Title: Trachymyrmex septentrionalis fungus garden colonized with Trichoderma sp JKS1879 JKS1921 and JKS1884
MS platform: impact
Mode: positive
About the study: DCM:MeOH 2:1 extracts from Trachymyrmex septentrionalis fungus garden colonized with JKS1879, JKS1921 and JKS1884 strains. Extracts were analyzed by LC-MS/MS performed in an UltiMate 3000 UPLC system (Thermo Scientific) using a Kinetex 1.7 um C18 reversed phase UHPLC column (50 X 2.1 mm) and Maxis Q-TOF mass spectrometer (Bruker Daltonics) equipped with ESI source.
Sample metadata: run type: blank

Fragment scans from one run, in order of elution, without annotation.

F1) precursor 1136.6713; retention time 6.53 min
strong (>30%): 355.1970 440.2492 653.3613 738.4153 739.4181 851.5001
medium (5-30%): 270.1449 356.2001 441.2516 568.3082 654.3647 655.3670 740.4211 852.5037 938.5322 939.5349 1033.6083 1136.6735

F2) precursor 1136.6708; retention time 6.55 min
strong (>30%): 355.1978 440.2500 653.3625 738.4155 739.4185
medium (5-30%): 270.1456 356.1993 441.2528 568.3101 654.3658 655.3685 740.4218 851.5009 852.5020 938.5331 1033.6119 1136.6741
weak (<5%): 1034.6075

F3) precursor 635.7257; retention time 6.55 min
strong (>30%): 199.1092 270.1447 282.1806 299.1705 355.1972 440.2496
medium (5-30%): 169.1362 197.1304 214.1200 242.1496 271.1473 283.1820 356.1964 357.2110 374.2361 384.2224 395.2650 441.2533

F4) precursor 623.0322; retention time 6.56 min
strong (>30%): 477.9880 540.0054 558.0178 623.0323
medium (5-30%): 331.9538 351.9579 393.9700 413.9746 415.9725 455.9862 457.9818 475.9926 541.0081
weak (<5%): 289.9434 395.9629 478.9886 559.0191

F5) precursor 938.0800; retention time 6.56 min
strong (>30%): 355.1938 440.2520 653.3611 755.4645 756.4689 768.4988 769.4935
medium (5-30%): 341.1822 381.2517 454.2613 524.3148 667.3737 738.4163 739.4159 752.4239 757.4744 770.4937 837.4819

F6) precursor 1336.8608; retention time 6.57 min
strong (>30%): 666.4189 751.4714 752.4740 964.5862 1049.6379 1050.6421 1219.7461 1220.7524
medium (5-30%): 453.3057 567.3504 586.3920 597.3344 667.4222 808.4942 865.5148 965.5865 1051.6458 1106.6609

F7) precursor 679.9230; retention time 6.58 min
strong (>30%): 212.1662 269.1857 340.2578 368.2543 453.3061
medium (5-30%): 118.1268 129.1063 184.1703 213.1696 231.2074 242.1492 270.1884 341.2595 369.2568 454.3081 608.3725 609.3780
weak (<5%): 299.1692

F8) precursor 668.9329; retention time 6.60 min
strong (>30%): 212.1663 269.1855 299.1699 340.2563 368.2535 369.2557 453.3060
medium (5-30%): 115.0921 242.1486 270.1916 351.2982 356.1886 369.3109 384.2219 441.2796 454.3109 469.2774 597.3308

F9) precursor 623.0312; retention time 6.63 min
strong (>30%): 477.9875 540.0054 558.0155 623.0306
medium (5-30%): 289.9451 331.9530 351.9578 393.9702 413.9743 415.9695 455.9861 457.9827 475.9933 541.0042
weak (<5%): 353.9526 395.9672

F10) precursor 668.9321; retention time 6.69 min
strong (>30%): 212.1665 269.1846 340.2569 368.2523 453.3075
medium (5-30%): 115.0923 242.1500 270.2156 299.1703 341.2644 369.2543 384.2194 441.2776 454.3087 469.2749 512.2804 586.3910 597.3351

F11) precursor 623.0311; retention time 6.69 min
strong (>30%): 477.9872 540.0040 558.0163 623.0306
medium (5-30%): 289.9428 331.9530 351.9572 393.9678 413.9747 415.9726 455.9846 457.9813 475.9935 541.0068
weak (<5%): 290.9269 291.9395 333.9497 353.9533

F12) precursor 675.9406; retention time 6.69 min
strong (>30%): 184.0747 226.1817 283.1994 299.1670 368.2545 382.2701 467.3220
medium (5-30%): 198.1881 207.9982 242.1514 269.1872 284.2006 340.2556 354.2754 384.2227 441.2792 468.3227 469.2757
